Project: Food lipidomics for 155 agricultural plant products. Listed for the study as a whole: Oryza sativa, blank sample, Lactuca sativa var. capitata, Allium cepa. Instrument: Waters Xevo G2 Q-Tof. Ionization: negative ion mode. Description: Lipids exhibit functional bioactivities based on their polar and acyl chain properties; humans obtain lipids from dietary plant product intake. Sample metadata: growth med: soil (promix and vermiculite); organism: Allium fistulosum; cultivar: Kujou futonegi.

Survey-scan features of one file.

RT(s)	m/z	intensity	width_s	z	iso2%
413	763.6063	3.6e2	2	-	-
413	951.5204	3.7e2	4	-	-
414	1443.9222	5.0e2	5	-	-
415	696.4503	5.6e2	3	-	-
415	322.7136	2.5e2	3	-	-
415	139.0109	2.0e2	5	-	-
415	480.4916	7.4e2	2	-	-
416	1444.9490	3.5e2	2	-	-
416	766.6955	2.5e2	3	-	-
416	1088.8027	2.2e2	3	-	-
416	194.0827	2.0e2	5	-	-
416	937.5356	7.2e2	4	1	29
416	697.4792	6.7e2	1	-	-
416	144.8816	5.2e2	3	-	-
416	1443.8920	2.4e2	3	-	-
417	124.0492	5.3e2	2	-	-
417	670.4642	2.6e2	3	-	-
417	1467.9051	2.4e2	4	-	-
417	696.4809	3.8e2	2	-	-
417	1087.8046	2.8e2	2	-	-
417	219.9489	2.3e2	4	-	-
417	802.5664	2.3e2	1	-	-
417	870.6107	4.0e2	1	-	-
417	1037.8221	2.4e2	4	-	-
417	194.9262	2.2e2	2	-	-
418	694.4589	3.0e2	2	-	-
418	748.6150	2.4e2	3	-	-
418	261.8922	2.6e2	1	-	-
418	299.8680	2.2e2	3	-	-
418	952.5279	2.0e2	3	-	-
418	123.0563	7.4e2	1	-	-
418	263.8926	5.6e2	1	-	-
418	882.7041	4.9e2	1	-	-
418	221.8446	4.8e2	2	-	-
419	1443.9339	5.7e2	4	-	-
419	672.4672	4.6e2	12	-	-
419	670.4497	3.9e2	9	-	-
419	938.5257	3.6e2	3	-	-
419	134.0370	2.2e2	2	-	-
419	883.6981	5.2e2	4	-	-
419	693.4567	4.8e2	2	-	-
419	601.5382	4.3e2	2	-	-
420	1443.9192	3.0e2	1	-	-
420	219.8461	7.4e2	5	-	-
420	637.5261	2.1e2	2	-	-
420	882.6954	5.1e2	4	-	-
420	101.9324	2.2e2	2	-	-
420	802.5458	4.8e2	2	-	-
420	673.4840	3.0e2	2	-	-
420	842.5991	2.4e2	2	-	-
420	1470.9595	2.4e2	3	-	-
421	870.6299	3.9e2	3	-	-
421	694.4574	2.4e2	2	-	-
421	693.4423	3.8e2	3	-	-
421	293.1774	4.3e2	2	-	-
421	142.8803	3.4e2	3	-	-
421	722.4719	3.2e2	1	-	-
421	197.8078	8.3e2	5	-	-
421	647.5549	4.3e2	4	-	-
421	775.5220	2.7e2	1	-	-
422	187.9424	3.6e2	2	-	-
422	849.7106	3.1e2	3	-	-
422	635.5146	4.6e2	1	-	-
422	322.7142	3.6e2	1	-	-
422	1029.7599	2.0e2	3	-	-
422	696.4688	4.8e2	5	-	-
422	1038.8216	3.2e2	2	-	-
422	137.0084	2.4e2	2	-	-
422	691.4353	4.1e2	2	1	-
422	790.5919	3.0e2	3	1	-
423	106.0395	2.1e2	5	-	-
423	939.5545	4.4e2	2	-	-
423	600.5530	4.4e2	2	-	-
423	679.5363	2.1e2	1	-	-
423	937.5324	8.2e2	2	-	-
423	197.8097	7.9e2	2	-	-
423	199.8037	3.6e2	6	-	-
423	1037.7978	6.1e2	2	-	-
423	723.9828	2.1e2	3	-	-
424	142.8837	5.0e2	2	-	-
424	617.5435	4.7e2	4	-	-
424	670.4464	2.8e2	2	-	-
424	160.8392	2.4e2	3	-	-
424	849.6986	3.6e2	2	1	-
424	162.8406	3.3e2	2	-	-
424	1027.7590	2.3e2	1	-	-
424	698.4723	2.3e2	4	-	-
424	1545.9020	2.2e2	3	-	-
424	697.4850	6.9e2	2	-	-
424	1450.9678	2.9e2	3	-	-
425	693.4513	5.2e2	5	-	-
425	905.7100	3.6e2	2	-	-
425	124.0500	2.5e2	3	-	-
425	916.7304	6.2e2	2	-	-
425	870.6295	5.4e2	2	-	-
425	157.0503	1.9e2	1	-	-
425	794.6319	6.4e2	4	-	-
425	320.7123	2.8e2	2	-	-
426	794.6131	6.0e2	3	-	-
426	1038.7926	3.6e2	3	-	-
